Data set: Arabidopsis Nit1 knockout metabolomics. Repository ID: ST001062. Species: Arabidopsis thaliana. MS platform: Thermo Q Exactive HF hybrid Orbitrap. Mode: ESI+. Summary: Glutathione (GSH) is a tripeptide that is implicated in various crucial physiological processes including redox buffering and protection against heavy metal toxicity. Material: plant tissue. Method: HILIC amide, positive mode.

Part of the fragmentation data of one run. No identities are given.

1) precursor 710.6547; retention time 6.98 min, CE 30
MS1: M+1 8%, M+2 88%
122.9247|86%
206.8862|100%
290.8103|2%
290.8477|84%
302.8420|1%
374.8082|4%
458.7726|2%

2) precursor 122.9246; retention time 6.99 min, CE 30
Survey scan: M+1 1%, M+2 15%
53.5406|94%
60.5027|93%
62.2092|86%
72.8724|100%
76.4423|93%
83.5635|91%

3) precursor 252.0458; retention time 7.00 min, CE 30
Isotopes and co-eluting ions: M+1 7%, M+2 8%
65.3243|100%
173.9501|100%

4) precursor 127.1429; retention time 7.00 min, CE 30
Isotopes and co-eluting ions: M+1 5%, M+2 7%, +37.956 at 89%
66.1156|7%
68.1297|17%
127.1429|100%

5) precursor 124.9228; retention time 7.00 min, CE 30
82.0653|100%
107.0606|15%
108.0444|9%

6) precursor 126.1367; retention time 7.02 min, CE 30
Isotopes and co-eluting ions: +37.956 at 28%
65.1094|5%
66.1158|2%
67.1234|17%
68.1296|2%
126.1367|100%

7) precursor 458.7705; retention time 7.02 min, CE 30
122.9247|100%
206.8863|58%
290.8463|5%

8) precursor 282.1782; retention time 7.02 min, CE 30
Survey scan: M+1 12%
130.0635|1%
156.0423|96%
165.0989|100%
282.1794|2%

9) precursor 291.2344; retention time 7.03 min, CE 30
122.9247|79%
165.0989|100%
206.8862|7%
291.2350|1%

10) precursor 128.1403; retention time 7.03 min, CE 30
66.1156|33%
67.1190|38%
68.1297|90%
69.1268|13%
69.1330|100%

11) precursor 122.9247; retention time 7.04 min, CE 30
78.4501|79%
80.0499|100%

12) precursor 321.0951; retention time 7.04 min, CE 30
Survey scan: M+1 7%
64.3205|5%
65.2863|4%
78.0839|5%
94.1979|4%
146.4263|4%
166.8990|4%
303.4001|4%
321.0951|100%

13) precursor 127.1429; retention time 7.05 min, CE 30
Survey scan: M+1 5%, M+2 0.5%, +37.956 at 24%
66.1156|6%
68.1297|17%
127.1429|100%

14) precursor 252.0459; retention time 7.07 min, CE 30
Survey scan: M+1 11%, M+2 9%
66.9507|30%
72.0809|38%
150.0026|29%
216.0530|100%

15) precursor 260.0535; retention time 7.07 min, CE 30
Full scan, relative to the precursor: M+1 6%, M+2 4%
51.6570|6%
63.6304|7%
81.9045|6%
82.3359|8%
110.0621|7%
112.5599|7%
129.5665|8%
133.5700|7%
225.6866|8%
260.0539|100%

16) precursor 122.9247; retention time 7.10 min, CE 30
80.0496|100%

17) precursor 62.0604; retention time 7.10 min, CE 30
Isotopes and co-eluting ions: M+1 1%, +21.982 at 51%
62.0603|100%

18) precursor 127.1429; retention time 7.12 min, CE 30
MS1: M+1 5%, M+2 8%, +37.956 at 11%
66.1156|7%
68.1296|19%
127.1429|100%

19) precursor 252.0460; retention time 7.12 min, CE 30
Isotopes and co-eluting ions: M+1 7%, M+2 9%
105.1332|24%
216.0506|100%
216.0705|32%
233.9394|25%

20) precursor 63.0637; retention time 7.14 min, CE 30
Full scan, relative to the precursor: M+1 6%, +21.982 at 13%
58.6701|3%
60.6608|4%
63.0636|100%

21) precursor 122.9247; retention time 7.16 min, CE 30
57.1875|16%
80.0495|100%
92.1677|17%

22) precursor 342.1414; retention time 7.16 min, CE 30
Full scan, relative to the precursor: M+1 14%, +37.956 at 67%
180.0882|100%
342.1414|7%

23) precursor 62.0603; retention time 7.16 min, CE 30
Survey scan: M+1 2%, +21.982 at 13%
51.1812|1%
62.0604|100%

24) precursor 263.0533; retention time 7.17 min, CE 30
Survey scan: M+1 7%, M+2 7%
60.5494|2%
60.8795|2%
63.2256|3%
69.5814|3%
94.9297|4%
101.1552|2%
121.1753|2%
130.0506|4%
131.5522|3%
148.4148|3%
246.4082|3%
263.0532|100%

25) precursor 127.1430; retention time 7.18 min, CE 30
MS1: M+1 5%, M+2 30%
84.0807|1%
127.1430|100%

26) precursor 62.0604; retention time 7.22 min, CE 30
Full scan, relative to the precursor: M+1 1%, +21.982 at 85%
62.0604|100%

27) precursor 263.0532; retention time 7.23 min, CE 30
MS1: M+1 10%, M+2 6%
59.9921|3%
65.0220|3%
152.9123|4%
161.1154|4%
192.1198|4%
263.0531|100%

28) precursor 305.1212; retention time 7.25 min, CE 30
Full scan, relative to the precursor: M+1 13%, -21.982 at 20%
259.1422|1%
305.1210|100%

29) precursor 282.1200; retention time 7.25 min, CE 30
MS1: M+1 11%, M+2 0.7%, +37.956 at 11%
150.0776|100%
282.1198|14%

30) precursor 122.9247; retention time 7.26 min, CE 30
80.0495|100%
82.0655|18%
96.0448|25%
